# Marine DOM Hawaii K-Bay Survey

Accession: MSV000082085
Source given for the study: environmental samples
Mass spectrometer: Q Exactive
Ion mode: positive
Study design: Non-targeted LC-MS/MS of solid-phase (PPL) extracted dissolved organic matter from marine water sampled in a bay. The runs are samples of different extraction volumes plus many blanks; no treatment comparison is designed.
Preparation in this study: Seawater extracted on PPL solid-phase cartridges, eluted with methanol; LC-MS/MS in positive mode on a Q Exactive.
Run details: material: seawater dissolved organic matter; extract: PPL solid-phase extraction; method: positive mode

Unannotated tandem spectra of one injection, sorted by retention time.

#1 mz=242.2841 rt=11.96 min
m/z	85.101	86.105	90.977	106.951	107.967	175.034	242.284
Intensity	13	1	7	2	18	1	100

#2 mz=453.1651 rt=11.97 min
m/z	80.948	90.977	360.324	371.163	372.165	385.179	386.182	390.335	413.209	413.268
Intensity	4	4	5	33	9	100	30	8	18	8

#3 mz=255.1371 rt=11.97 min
m/z	80.948	89.060	91.928	129.988	133.086	172.087	213.114	239.149	240.114	255.138
Intensity	1	2	1	2	1	1	1	2	1	100

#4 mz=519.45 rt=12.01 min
m/z	80.948	87.044	90.977	158.964	162.998	216.923	226.951	385.177	487.418	519.449
Intensity	22	22	22	8	15	17	7	19	6	100

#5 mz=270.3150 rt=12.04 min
m/z	85.101	90.977	124.087	135.003	203.066	225.110	230.140	270.315
Intensity	1	1	1	14	1	1	1	100

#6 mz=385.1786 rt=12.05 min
m/z	107.967	123.041	156.052	181.950	249.129	304.266	332.234	368.389	371.452	385.179
Intensity	4	2	2	4	2	2	2	2	2	100

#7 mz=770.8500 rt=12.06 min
m/z	90.977	158.964	226.952	227.955	294.939	362.927	430.914
Intensity	35	47	100	4	4	22	11

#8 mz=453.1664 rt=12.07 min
m/z	80.948	90.977	158.965	319.300	371.163	372.168	385.179	386.182	413.210	413.269
Intensity	5	7	4	2	26	8	100	29	9	10

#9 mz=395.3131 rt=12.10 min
m/z	90.977	107.967	158.964	364.301	395.313
Intensity	7	2	4	1	100

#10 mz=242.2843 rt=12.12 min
m/z	85.101	86.105	90.977	91.928	106.951	107.967	158.964	242.284
Intensity	13	1	7	1	3	18	1	100

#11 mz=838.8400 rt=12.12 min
m/z	87.044	90.977	158.964	226.952	227.955	294.938	362.927	363.931	430.914
Intensity	7	28	44	100	2	5	22	2	19

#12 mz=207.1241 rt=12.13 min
m/z	83.061	124.087	148.087	149.071	150.066	165.114	166.098	166.118	190.098	207.124
Intensity	17	25	25	6	6	100	38	10	10	31

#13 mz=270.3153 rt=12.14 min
m/z	85.101	90.977	124.087	135.003	148.087	184.889	225.110	270.315
Intensity	1	1	1	15	1	1	1	100

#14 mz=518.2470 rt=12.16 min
m/z	83.085	97.100	336.327	337.330	368.352	369.355	376.319	377.323	390.335	391.338
Intensity	2	3	7	3	9	3	100	34	62	23

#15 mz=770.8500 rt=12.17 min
m/z	90.977	158.964	226.952	227.955	294.938	362.927	363.928	430.915
Intensity	38	52	100	4	4	21	2	10

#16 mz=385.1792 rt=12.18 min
m/z	85.114	90.977	104.008	107.967	174.045	181.950	262.868	385.181
Intensity	5	13	8	30	6	10	6	100

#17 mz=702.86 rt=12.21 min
m/z	87.044	90.977	158.964	226.952	227.956	294.938	362.927	430.914
Intensity	3	39	51	100	4	6	17	6

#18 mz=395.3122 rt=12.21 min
m/z	90.977	107.026	107.967	123.940	158.964	168.870	195.136	209.854	215.911	395.313
Intensity	8	1	4	1	4	1	1	1	1	100

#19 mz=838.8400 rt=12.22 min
m/z	87.044	90.977	158.964	226.952	227.955	294.940	362.927	430.861	430.914	498.900
Intensity	5	24	47	100	2	6	24	1	19	1

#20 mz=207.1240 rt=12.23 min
m/z	83.061	124.087	148.087	149.071	165.114	166.097	166.118	167.080	190.097	207.125
Intensity	18	31	35	8	100	39	10	7	10	36

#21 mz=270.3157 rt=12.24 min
m/z	90.976	124.087	135.003	148.087	184.888	225.110	270.315
Intensity	1	1	19	1	1	1	100

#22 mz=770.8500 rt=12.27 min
m/z	90.977	158.964	226.952	227.955	294.936	362.927	363.930	430.914
Intensity	31	47	100	4	4	21	1	8

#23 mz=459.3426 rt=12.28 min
m/z	90.977	93.070	119.086	129.988	158.964	213.146	214.150	226.185	432.077	459.339
Intensity	13	2	19	9	7	100	13	2	2	59

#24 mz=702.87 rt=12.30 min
m/z	87.044	90.977	158.964	159.968	226.952	227.955	294.938	362.927	430.914
Intensity	2	40	52	1	100	5	5	18	4

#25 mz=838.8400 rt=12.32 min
m/z	87.044	90.977	158.964	226.952	227.955	294.939	362.927	430.914	498.902
Intensity	5	30	46	100	4	5	23	20	1

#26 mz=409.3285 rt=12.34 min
m/z	80.948	90.977	116.053	172.116	204.088	228.929	409.327
Intensity	3	3	11	20	2	2	100

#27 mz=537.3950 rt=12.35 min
m/z	90.977	129.988	158.964	226.952	265.962	281.294	282.278	283.282	299.304	537.395
Intensity	5	10	4	3	7	4	14	3	3	100

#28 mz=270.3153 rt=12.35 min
m/z	90.977	124.087	135.003	148.087	203.065	225.110	230.088	270.315
Intensity	1	2	20	1	1	1	1	100

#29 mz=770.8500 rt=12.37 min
m/z	90.977	158.964	226.952	227.955	294.939	362.927	430.914
Intensity	36	49	100	5	5	20	11

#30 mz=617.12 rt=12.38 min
m/z	78.901	90.977	91.928	107.967	158.965	226.952	283.264	602.523	612.451	617.120
Intensity	1	3	3	2	2	3	2	2	2	100

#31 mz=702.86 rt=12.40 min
m/z	87.044	90.977	91.058	158.964	159.968	226.952	227.956	294.938	362.927	430.914
Intensity	2	36	1	50	2	100	4	6	21	5

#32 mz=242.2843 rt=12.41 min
m/z	85.101	90.977	104.949	106.951	107.967	158.964	170.191	175.035	175.953	242.284
Intensity	12	10	1	7	28	1	1	1	1	100

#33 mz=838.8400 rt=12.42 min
m/z	87.044	90.977	158.964	226.952	227.955	294.938	362.927	430.914	431.919	498.902
Intensity	3	27	42	100	3	5	25	22	2	3

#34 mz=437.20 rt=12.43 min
m/z	80.948	87.977	90.977	104.008	107.967	147.014	158.964	216.923	233.025	437.194
Intensity	16	4	20	5	11	4	9	11	9	100

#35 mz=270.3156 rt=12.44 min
m/z	85.101	90.977	124.087	135.003	184.889	189.113	203.066	225.110	230.091	270.315
Intensity	1	1	1	22	1	1	1	3	1	100

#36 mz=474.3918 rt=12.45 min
m/z	94.900	135.003	170.071	219.174	270.978	307.159	474.393
Intensity	1	24	1	1	2	1	100

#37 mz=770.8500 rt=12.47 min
m/z	90.977	158.964	226.952	227.955	294.939	362.927	430.914
Intensity	34	47	100	3	5	21	10

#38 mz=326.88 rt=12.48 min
m/z	90.977	158.964
Intensity	100	12

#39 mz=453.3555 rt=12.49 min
m/z	80.948	90.977	158.965	253.178	371.163	372.168	385.180	413.214	413.268	453.356
Intensity	4	6	1	10	10	2	4	2	5	100

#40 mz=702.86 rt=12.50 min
m/z	87.044	90.977	158.964	159.968	226.952	227.955	294.938	362.927	363.930	430.913
Intensity	4	36	48	1	100	5	4	20	2	5

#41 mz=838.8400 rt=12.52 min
m/z	87.044	90.977	158.964	226.952	227.956	294.938	362.927	363.929	430.914	498.903
Intensity	4	26	42	100	3	6	24	1	18	1

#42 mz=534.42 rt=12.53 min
m/z	90.977	96.044	129.070	162.998	195.971	197.097	263.959	303.677	331.948	534.413
Intensity	1	20	1	1	3	8	2	1	1	100

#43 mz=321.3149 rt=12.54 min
m/z	81.070	83.086	95.086	97.101	109.101	111.117	121.101	135.117	303.304	321.315
Intensity	35	42	42	43	28	21	16	19	24	100

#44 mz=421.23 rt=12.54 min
m/z	80.948	90.977	146.982	158.965	203.045	216.923	221.055	226.952	321.144	421.233
Intensity	17	23	41	12	7	16	11	9	31	100

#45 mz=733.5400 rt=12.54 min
m/z	90.977	91.924	110.847	158.964	226.952	276.072	362.926	733.545
Intensity	19	1	1	25	40	1	6	100

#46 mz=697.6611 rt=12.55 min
m/z	83.870	90.977	142.831	158.964	226.952	315.834	360.324	361.327
Intensity	1	8	1	3	8	2	100	29

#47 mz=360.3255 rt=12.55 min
m/z	82.946	107.967	172.892	184.889	360.324
Intensity	3	4	3	5	100

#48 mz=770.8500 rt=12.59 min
m/z	90.977	158.964	159.968	226.952	227.955	294.938	362.927	430.914
Intensity	32	50	1	100	4	4	22	9

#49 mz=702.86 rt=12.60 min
m/z	87.044	90.977	91.057	158.964	226.952	227.955	294.938	362.927	363.932	430.913
Intensity	4	42	2	50	100	5	5	20	1	4

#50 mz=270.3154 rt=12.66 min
m/z	85.101	90.977	92.981	109.904	124.087	135.003	184.888	189.113	225.109	270.315
Intensity	1	1	1	1	3	31	1	1	1	100

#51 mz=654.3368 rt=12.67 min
m/z	90.977	166.123	226.952	350.420	519.263	526.424	527.427	531.856	595.946	654.336
Intensity	2	9	3	2	2	42	21	2	2	100

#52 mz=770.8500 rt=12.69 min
m/z	90.977	158.964	159.968	226.952	227.955	294.939	362.927	363.929	430.914
Intensity	32	46	2	100	4	4	23	1	11

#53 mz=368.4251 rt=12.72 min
m/z	80.948	87.977	90.977	104.008	107.967	147.014	158.964	322.081	324.326	368.425
Intensity	4	4	39	11	4	10	9	2	27	100

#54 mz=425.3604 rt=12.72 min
m/z	79.099	90.976	101.047	160.134	343.132	357.148	358.151	367.977	385.179	425.360
Intensity	1	2	1	1	4	6	4	1	12	100

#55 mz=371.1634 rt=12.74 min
m/z	78.030	82.945	90.977	91.057	108.000	285.009	371.164
Intensity	4	4	7	10	4	18	100

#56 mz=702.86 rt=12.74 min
m/z	87.044	90.977	158.964	159.968	226.952	227.955	294.938	362.927	363.928	430.914
Intensity	3	40	52	1	100	4	5	19	1	5

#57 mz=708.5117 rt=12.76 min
m/z	383.141	439.203	495.266	496.270	551.329	552.332	607.391	608.395	663.454	664.458
Intensity	32	57	100	46	53	27	49	29	38	25

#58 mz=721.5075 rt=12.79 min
m/z	87.044	90.977	117.091	158.964	226.952	471.425	505.399	506.401	519.260	616.728
Intensity	100	21	12	26	34	9	67	10	21	7

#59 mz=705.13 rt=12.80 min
m/z	158.964	226.951	327.077	383.141	439.204	495.266	551.330	607.392	663.454	705.133
Intensity	8	10	7	22	42	82	40	42	31	100

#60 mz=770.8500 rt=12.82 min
m/z	90.977	109.076	110.071	158.964	226.952	227.955	294.939	362.927	363.931	430.914
Intensity	36	3	2	50	100	4	4	25	2	12
